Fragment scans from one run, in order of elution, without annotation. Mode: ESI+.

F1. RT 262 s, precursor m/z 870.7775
- 120.083 | 10
- 147.076 | 12
- 217.088 | 13
- 239.070 | 22
- 244.129 | 51
- 341.183 | 100
- 342.186 | 18
- 467.141 | 15
- 485.149 | 14
- 526.262 | 10

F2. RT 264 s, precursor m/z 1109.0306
- 183.150 | 24
- 211.144 | 29
- 212.103 | 40
- 415.234 | 100
- 416.237 | 22
- 422.240 | 16
- 950.959 | 40
- 951.461 | 38
- 951.957 | 20
- 1109.030 | 58

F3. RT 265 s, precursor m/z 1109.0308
- 183.150 | 26
- 211.144 | 35
- 212.103 | 59
- 415.233 | 100
- 416.237 | 27
- 422.238 | 15
- 950.954 | 34
- 951.457 | 28
- 951.960 | 21
- 1109.030 | 55

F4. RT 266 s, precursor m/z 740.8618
- 166.086 | 10
- 185.094 | 15
- 217.133 | 22
- 226.154 | 25
- 233.095 | 22
- 245.129 | 14
- 261.091 | 12
- 263.139 | 100
- 264.143 | 18
- 714.382 | 13

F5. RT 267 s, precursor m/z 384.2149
- 86.098 | 6
- 104.109 | 25
- 125.000 | 13
- 127.113 | 3
- 184.074 | 100
- 185.077 | 5
- 201.150 | 13
- 258.115 | 3
- 366.203 | 4
- 384.213 | 6

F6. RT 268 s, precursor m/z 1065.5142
- 183.149 | 30
- 211.144 | 47
- 212.104 | 60
- 415.234 | 100
- 416.240 | 25
- 845.412 | 20
- 950.958 | 57
- 951.464 | 54
- 951.962 | 42
- 1065.517 | 45

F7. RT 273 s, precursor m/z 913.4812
- 86.098 | 18
- 157.134 | 40
- 183.149 | 37
- 185.128 | 40
- 203.138 | 12
- 211.144 | 36
- 284.124 | 26
- 300.191 | 100
- 301.194 | 14
- 413.240 | 13

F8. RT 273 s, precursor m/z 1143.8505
- 157.134 | 23
- 183.150 | 18
- 185.129 | 41
- 211.145 | 24
- 298.214 | 13
- 300.192 | 100
- 301.197 | 17
- 413.242 | 28
- 1069.303 | 9
- 1143.851 | 21

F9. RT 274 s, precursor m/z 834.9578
- 136.076 | 73
- 169.133 | 31
- 181.097 | 50
- 229.155 | 59
- 275.102 | 22
- 292.129 | 100
- 293.133 | 19
- 421.172 | 48
- 624.877 | 26
- 834.960 | 44

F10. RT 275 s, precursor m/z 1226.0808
- 207.112 | 24
- 211.144 | 19
- 235.107 | 21
- 415.234 | 100
- 416.242 | 27
- 437.167 | 57
- 522.256 | 21
- 550.250 | 29
- 950.958 | 29
- 1226.075 | 52

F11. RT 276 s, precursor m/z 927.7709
- 183.149 | 50
- 188.071 | 42
- 205.098 | 36
- 211.144 | 36
- 212.103 | 27
- 318.181 | 20
- 415.233 | 100
- 416.239 | 31
- 605.252 | 15
- 718.340 | 21

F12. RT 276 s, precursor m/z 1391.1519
- 211.146 | 19
- 415.234 | 100
- 416.242 | 21
- 605.257 | 30
- 718.339 | 32
- 826.361 | 21
- 1363.629 | 25
- 1364.129 | 29
- 1364.636 | 25
- 1391.153 | 61

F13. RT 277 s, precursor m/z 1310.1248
- 211.144 | 11
- 415.234 | 45
- 416.236 | 11
- 534.220 | 9
- 546.275 | 8
- 605.256 | 23
- 690.346 | 14
- 718.339 | 35
- 719.343 | 13
- 1310.125 | 100

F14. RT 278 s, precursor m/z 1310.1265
- 183.150 | 11
- 211.145 | 16
- 415.234 | 61
- 416.237 | 16
- 534.218 | 9
- 605.257 | 26
- 690.345 | 16
- 718.340 | 45
- 719.342 | 14
- 1310.125 | 100

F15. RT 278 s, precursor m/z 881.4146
- 183.149 | 56
- 188.071 | 77
- 205.098 | 43
- 211.144 | 53
- 212.101 | 27
- 318.182 | 23
- 415.232 | 100
- 416.234 | 32
- 718.338 | 47
- 719.345 | 22

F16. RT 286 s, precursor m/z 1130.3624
- 120.081 | 16
- 136.076 | 22
- 169.134 | 43
- 197.129 | 46
- 231.168 | 19
- 328.224 | 100
- 329.226 | 21
- 340.160 | 20
- 457.263 | 22
- 638.348 | 20

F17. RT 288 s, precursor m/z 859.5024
- 169.134 | 81
- 197.128 | 54
- 230.114 | 71
- 258.109 | 78
- 615.872 | 40
- 730.951 | 58
- 731.454 | 43
- 850.497 | 45
- 850.997 | 40
- 859.501 | 100

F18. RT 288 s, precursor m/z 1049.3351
- 136.076 | 18
- 169.134 | 34
- 197.129 | 42
- 231.170 | 13
- 292.128 | 11
- 328.223 | 100
- 329.227 | 21
- 421.170 | 15
- 457.264 | 16
- 888.043 | 12

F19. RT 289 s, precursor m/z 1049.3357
- 136.076 | 24
- 169.134 | 39
- 197.129 | 40
- 231.172 | 13
- 292.130 | 12
- 328.223 | 100
- 329.226 | 15
- 421.172 | 13
- 457.265 | 12
- 888.536 | 11

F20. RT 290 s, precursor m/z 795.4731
- 136.075 | 68
- 199.107 | 64
- 211.145 | 56
- 217.134 | 56
- 227.102 | 72
- 231.170 | 54
- 280.165 | 65
- 326.171 | 62
- 340.164 | 56
- 795.473 | 100

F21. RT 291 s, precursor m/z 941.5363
- 136.076 | 59
- 181.098 | 35
- 292.130 | 88
- 421.172 | 72
- 441.307 | 32
- 730.376 | 22
- 730.952 | 25
- 731.454 | 19
- 825.955 | 20
- 941.536 | 100

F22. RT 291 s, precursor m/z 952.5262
- 136.076 | 11
- 197.129 | 8
- 217.134 | 11
- 226.119 | 6
- 337.224 | 6
- 340.162 | 9
- 453.248 | 7
- 583.326 | 6
- 638.350 | 7
- 952.528 | 100

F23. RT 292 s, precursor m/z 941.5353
- 136.076 | 78
- 169.134 | 28
- 181.097 | 39
- 197.128 | 29
- 211.144 | 21
- 231.171 | 24
- 292.130 | 100
- 421.172 | 75
- 441.307 | 31
- 941.536 | 76

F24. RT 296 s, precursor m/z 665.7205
- 86.098 | 48
- 136.076 | 100
- 169.134 | 35
- 231.171 | 47
- 249.160 | 83
- 258.109 | 50
- 277.154 | 34
- 292.130 | 28
- 405.212 | 57
- 534.254 | 34

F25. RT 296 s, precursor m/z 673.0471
- 86.098 | 30
- 136.076 | 100
- 169.135 | 21
- 183.149 | 21
- 197.130 | 24
- 231.170 | 23
- 249.159 | 62
- 258.109 | 26
- 277.157 | 31
- 405.216 | 44

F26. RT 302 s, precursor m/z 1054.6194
- 136.076 | 37
- 199.181 | 22
- 227.175 | 42
- 292.129 | 47
- 421.172 | 36
- 441.307 | 30
- 518.298 | 28
- 647.339 | 64
- 648.341 | 21
- 1054.619 | 100

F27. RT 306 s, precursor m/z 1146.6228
- 120.082 | 100
- 136.076 | 62
- 197.129 | 61
- 231.170 | 72
- 730.953 | 74
- 731.455 | 61
- 798.906 | 66
- 799.411 | 60
- 807.404 | 62
- 1143.569 | 66

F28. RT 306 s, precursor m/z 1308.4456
- 197.128 | 41
- 227.102 | 38
- 296.195 | 41
- 326.170 | 62
- 583.324 | 100
- 584.328 | 43
- 638.352 | 89
- 718.345 | 44
- 1032.609 | 39
- 1301.655 | 37

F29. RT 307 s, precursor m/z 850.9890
- 169.134 | 66
- 183.150 | 37
- 211.144 | 33
- 231.170 | 52
- 338.135 | 59
- 409.208 | 54
- 437.203 | 100
- 438.204 | 29
- 441.310 | 40
- 550.290 | 31

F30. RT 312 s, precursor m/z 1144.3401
- 120.081 | 76
- 136.076 | 50
- 169.134 | 52
- 231.169 | 49
- 441.306 | 49
- 798.909 | 100
- 799.409 | 77
- 996.019 | 58
- 1062.041 | 64
- 1135.572 | 58

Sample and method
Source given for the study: food metagenome
Mass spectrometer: maXis
This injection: method: C18 reversed-phase UHPLC, maXis Impact, positive mode; extract: ethanol; material: yogurt
Data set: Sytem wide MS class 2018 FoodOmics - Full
